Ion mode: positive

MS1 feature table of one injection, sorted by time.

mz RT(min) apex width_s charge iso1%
508.284 15.42 1.5e1 6 - -
246.877 15.42 1.5e1 3 - -
497.490 15.42 1.3e1 5 - -
468.444 15.42 1.2e1 5 - -
680.699 15.42 1.0e1 4 - -
111.482 15.42 8.1e0 4 - -
620.615 15.43 4.1e1 26 - -
608.609 15.43 3.8e1 7 - -
494.468 15.43 2.7e1 10 - -
637.646 15.43 1.9e1 10 - -
663.670 15.43 1.5e1 5 - -
105.956 15.43 9.1e0 5 - -
650.654 15.44 3.1e1 12 - -
521.482 15.44 1.6e1 7 - -
441.290 15.44 1.6e1 4 - -
640.598 15.44 1.5e1 4 - -
301.147 15.44 1.5e1 4 - -
562.539 15.45 4.9e1 19 - -
534.505 15.45 4.1e1 13 - -
245.877 15.45 2.8e1 13 - -
482.470 15.45 2.5e1 3 - -
676.667 15.45 2.4e1 3 - -
595.594 15.45 2.2e1 4 - -
117.962 15.45 2.0e1 3 - -
541.562 15.45 2.0e1 5 - -
137.966 15.45 1.6e1 6 - -
521.500 15.45 1.3e1 5 - -
125.972 15.45 1.1e1 5 - -
540.549 15.46 4.7e1 4 - -
145.954 15.46 3.7e1 4 - -
632.623 15.46 3.4e1 8 - -
596.622 15.46 2.9e1 6 - -
525.526 15.46 2.2e1 13 - -
110.517 15.46 1.4e1 8 - -
531.450 15.46 1.2e1 5 - -
304.903 15.46 1.0e1 9 - -
634.630 15.47 3.8e1 8 - -
593.583 15.47 2.5e1 11 - -
558.510 15.47 2.2e1 5 - -
507.482 15.47 1.0e1 4 - -
646.626 15.47 3.3e1 8 - -
614.568 15.47 2.0e1 3 - -
513.530 15.47 2.0e1 6 - -
480.447 15.47 1.8e1 7 - -
146.981 15.48 3.3e1 9 - -
662.665 15.48 3.2e1 5 - -
551.541 15.48 2.9e1 7 - -
453.791 15.48 2.5e1 5 - -
156.993 15.48 2.2e1 8 - -
549.521 15.48 2.0e1 7 - -
927.239 15.48 1.6e1 7 - -
215.127 15.48 1.3e1 5 - -
306.900 15.48 1.1e1 5 - -
634.621 15.49 4.4e1 9 - -
588.548 15.49 3.8e1 5 - -
636.649 15.49 3.2e1 9 - -
496.483 15.49 3.0e1 15 - -
163.994 15.49 2.3e1 5 - -
675.660 15.49 1.9e1 7 - -
710.666 15.49 1.0e1 5 - -
689.691 15.49 9.1e0 4 - -
604.588 15.50 4.3e1 8 - -
546.512 15.50 2.8e1 5 - -
441.307 15.50 1.5e1 6 - -
455.274 15.50 1.3e1 8 - -
618.600 15.51 3.9e1 15 - -
568.587 15.51 3.7e1 4 - -
661.453 15.51 1.4e1 5 - -
606.597 15.52 4.6e1 16 1 42
554.559 15.52 4.3e1 5 - -
602.567 15.52 3.6e1 16 - -
596.612 15.52 3.6e1 4 - -
427.299 15.52 2.9e1 11 - -
644.618 15.52 2.4e1 8 - -
642.594 15.52 2.1e1 6 - -
586.525 15.52 1.9e1 4 - -
111.972 15.52 1.8e1 4 - -
302.907 15.52 1.1e1 4 - -
568.576 15.53 3.7e1 11 - -
142.991 15.53 3.5e1 3 - -
427.305 15.53 3.4e1 5 1 35
138.978 15.53 2.5e1 7 - -
595.602 15.53 2.3e1 9 - -
140.961 15.53 2.0e1 7 - -
535.507 15.53 1.9e1 13 - -
110.521 15.53 1.5e1 6 - -
573.525 15.53 1.3e1 9 - -
299.894 15.53 1.0e1 6 - -
159.970 15.53 9.1e0 4 - -
510.509 15.53 3.7e1 8 - -
549.529 15.53 2.2e1 7 - -
688.675 15.53 1.7e1 3 - -
117.959 15.53 1.6e1 5 - -
182.193 15.53 1.5e1 4 - -
740.699 15.53 1.2e1 6 - -
507.267 15.54 2.9e1 4 1 41
532.486 15.54 2.8e1 4 - -
581.578 15.54 2.4e1 7 - -
617.599 15.54 2.3e1 2 - -
163.990 15.54 2.0e1 5 - -
